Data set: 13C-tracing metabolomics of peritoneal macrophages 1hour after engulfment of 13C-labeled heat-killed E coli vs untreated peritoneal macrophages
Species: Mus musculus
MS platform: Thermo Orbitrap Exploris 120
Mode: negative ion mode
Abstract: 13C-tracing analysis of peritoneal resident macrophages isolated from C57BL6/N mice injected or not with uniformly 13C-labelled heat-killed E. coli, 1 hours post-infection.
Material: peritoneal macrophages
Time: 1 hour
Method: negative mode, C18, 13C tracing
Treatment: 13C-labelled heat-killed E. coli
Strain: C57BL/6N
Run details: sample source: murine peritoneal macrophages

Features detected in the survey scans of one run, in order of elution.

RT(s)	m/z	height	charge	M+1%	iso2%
101	164.072	1.4e5	-	-	-
101	186.114	1.2e5	-	-	-
101	271.083	9.8e4	-	-	-
102	247.119	4.1e5	-	-	-
102	137.024	1.4e5	-	-	-
102	157.087	3.5e5	1	12	-
102	177.968	3.3e5	-	-	-
102	267.081	2.0e5	-	-	-
102	239.093	1.8e5	-	-	-
102	204.124	1.4e5	-	-	-
102	106.041	1.2e5	-	-	-
102	97.041	1.2e5	-	-	-
102	293.151	1.1e5	-	-	-
102	165.019	1.1e5	-	-	-
102	199.098	6.0e5	1	10	-
102	159.103	4.4e5	1	9	-
102	155.108	1.2e5	-	-	-
102	201.113	9.8e5	1	11	-
102	263.140	1.5e5	-	-	-
102	179.035	1.0e5	-	-	-
103	85.029	3.7e5	-	-	-
103	253.108	9.6e4	-	-	-
103	243.171	5.5e5	1	15	-
103	327.135	3.5e5	-	-	-
103	185.028	2.8e5	-	-	-
103	213.012	2.1e5	-	-	-
103	283.082	1.7e5	-	-	-
103	233.103	1.2e5	-	-	-
103	255.087	5.3e5	-	-	-
104	588.265	2.5e5	-	-	-
104	360.239	1.7e5	-	-	-
104	207.012	8.0e5	-	-	-
104	153.092	3.4e5	-	-	-
104	503.214	9.7e4	-	-	-
104	182.009	4.1e5	-	-	-
104	353.049	3.7e5	-	-	-
104	277.156	7.6e5	-	-	-
104	213.113	4.0e5	-	-	-
104	231.124	1.7e5	-	-	-
104	485.203	9.9e4	-	-	-
105	275.150	9.2e5	1	15	-
105	183.103	3.8e5	-	-	-
105	231.160	2.5e5	-	-	-
105	263.150	1.6e5	-	-	-
105	517.229	1.1e5	-	-	-
105	411.166	1.1e5	-	-	-
105	362.154	1.1e5	-	-	-
105	425.182	1.0e5	-	-	-
105	243.160	7.2e5	-	-	-
105	251.969	4.8e5	-	-	-
105	295.122	4.1e5	-	-	-
105	203.129	2.3e5	-	-	-
105	293.107	2.2e5	-	-	-
105	205.145	1.5e5	-	-	-
105	513.234	9.8e4	-	-	-
105	483.224	9.6e4	-	-	-
105	214.145	3.6e5	-	-	-
105	211.134	2.6e5	-	-	-
105	165.056	2.2e5	-	-	-
105	485.239	1.5e5	-	-	-
105	391.161	1.4e5	-	-	-
105	411.202	1.3e5	-	-	-
105	397.187	1.3e5	-	-	-
105	217.072	1.3e5	-	-	-
105	469.208	1.2e5	-	-	-
105	503.250	1.1e5	-	-	-
105	396.187	1.1e5	-	-	-
105	184.098	1.0e5	-	-	-
105	471.187	1.0e5	-	-	-
105	347.208	9.8e4	-	-	-
105	217.108	8.9e5	1	10	-
105	239.129	5.2e5	-	-	-
105	333.192	4.9e5	-	-	-
105	350.109	4.0e5	-	-	-
105	347.135	3.8e5	1	20	-
105	159.066	3.5e5	-	-	-
105	210.041	2.8e5	-	-	-
105	189.113	2.8e5	-	-	-
105	277.129	2.7e5	-	-	-
105	333.119	2.4e5	-	-	-
105	263.114	2.0e5	-	-	-
105	227.057	1.7e5	-	-	-
105	364.125	1.7e5	-	-	-
105	441.213	1.4e5	-	-	-
105	325.087	1.2e5	-	-	-
105	337.106	1.1e5	-	-	-
105	499.219	9.4e4	-	-	-
106	234.064	6.2e5	-	-	-
106	408.151	3.8e5	-	-	-
106	323.090	2.9e5	-	-	-
106	381.132	2.5e5	-	-	-
106	463.092	1.3e5	-	-	-
106	168.067	1.3e5	-	-	-
106	195.139	1.2e5	-	-	-
106	383.208	1.2e5	-	-	-
106	531.245	1.1e5	-	-	-
106	229.072	1.0e5	-	-	-
106	381.192	9.6e4	-	-	-
106	395.148	9.4e4	-	-	-
106	483.152	4.7e5	-	-	-
106	247.072	4.0e5	-	-	-
106	231.087	3.8e5	-	-	-
106	242.070	2.6e5	-	-	-
106	253.047	2.5e5	-	-	-
106	422.167	1.2e5	-	-	-
106	97.029	1.1e5	-	-	-
106	515.250	9.3e4	-	-	-
106	333.156	1.0e6	1	20	-
106	245.139	7.8e5	1	16	-
106	261.134	7.2e5	1	19	-
106	189.077	4.9e5	-	-	-
106	247.119	2.7e5	-	-	-
106	396.151	2.2e5	-	-	-
106	321.192	1.4e5	-	-	-
107	201.113	8.7e5	-	-	-
107	229.145	8.0e5	1	15	-
107	149.061	7.3e5	-	-	-
107	227.093	7.0e5	-	-	-
107	519.149	6.3e5	1	31	-
107	181.087	3.8e5	-	-	-
107	186.085	3.4e5	-	-	-
107	261.171	2.0e5	-	-	-
107	304.148	2.0e5	-	-	-
107	348.130	2.0e5	-	-	-
107	391.234	1.9e5	-	-	-
107	247.082	1.6e5	-	-	-
107	321.111	1.6e5	-	-	-
107	369.132	1.5e5	-	-	-
107	161.046	1.3e5	-	-	-
107	422.131	1.2e5	-	-	-
107	436.146	1.2e5	-	-	-
107	254.080	1.1e5	-	-	-
107	397.223	9.6e4	-	-	-
107	228.160	4.3e5	-	-	-
107	163.076	2.0e5	-	-	-
107	404.201	1.9e5	-	-	-
107	353.032	1.9e5	-	-	-
107	439.174	1.0e5	-	-	-
107	375.166	9.9e5	1	19	-
107	115.076	7.0e5	-	-	-
107	271.155	4.7e5	-	-	-
107	391.197	4.3e5	-	-	-
107	297.098	2.0e5	-	-	-
107	511.184	1.8e5	-	-	-
107	245.176	1.7e5	-	-	-
107	466.193	1.5e5	-	-	-
107	127.076	1.2e5	-	-	-
107	237.113	9.8e4	-	-	-
107	316.185	9.5e4	-	-	-
107	343.176	8.5e5	1	15	-
107	305.124	6.2e5	-	-	-
107	392.156	5.2e5	-	-	-
107	359.135	4.8e5	1	25	-
107	365.137	4.8e5	1	35	33
107	406.172	3.4e5	-	-	-
107	167.071	3.0e5	-	-	-
107	307.096	3.0e5	-	-	-
107	315.109	2.7e5	-	-	-
107	379.153	2.2e5	-	-	-
107	334.115	1.7e5	-	-	-
107	141.092	1.6e5	-	-	-
107	393.132	1.2e5	-	-	-
107	355.213	9.8e4	-	-	-
107	119.035	9.6e4	-	-	-
108	197.082	4.5e5	-	-	-
108	303.109	4.3e5	-	-	-
108	447.224	4.0e5	1	33	-
108	262.096	3.8e5	-	-	-
108	300.044	2.8e5	-	-	-
108	420.151	1.8e5	-	-	-
108	380.051	1.7e5	-	-	-
108	462.162	1.3e5	-	-	-
108	349.106	1.2e5	-	-	-
108	356.017	1.1e5	-	-	-
108	381.048	9.3e4	-	-	-
108	302.073	5.9e5	-	-	-
108	89.024	4.3e5	-	-	-
108	498.290	2.5e5	-	-	-
108	291.145	2.0e5	-	-	-
108	137.061	1.9e5	-	-	-
108	169.051	1.6e5	-	-	-
108	378.141	1.3e5	-	-	-
108	377.182	9.8e5	1	19	-
108	363.166	8.2e5	1	26	-
108	277.051	7.5e5	-	-	-
108	319.176	7.4e5	1	19	-
108	450.198	7.0e5	-	-	-
108	329.124	6.2e5	-	-	-
108	339.003	3.7e5	-	-	-
108	243.087	3.6e5	-	-	-
108	675.363	3.2e5	-	-	-
108	353.137	3.1e5	-	-	-
108	336.175	2.8e5	-	-	-
108	139.076	2.6e5	-	-	-
108	505.138	2.4e5	-	-	-
108	335.171	2.3e5	-	-	-
108	464.214	2.2e5	-	-	-
108	450.162	1.9e5	-	-	-
108	394.172	1.8e5	-	-	-
108	307.140	1.7e5	-	-	-
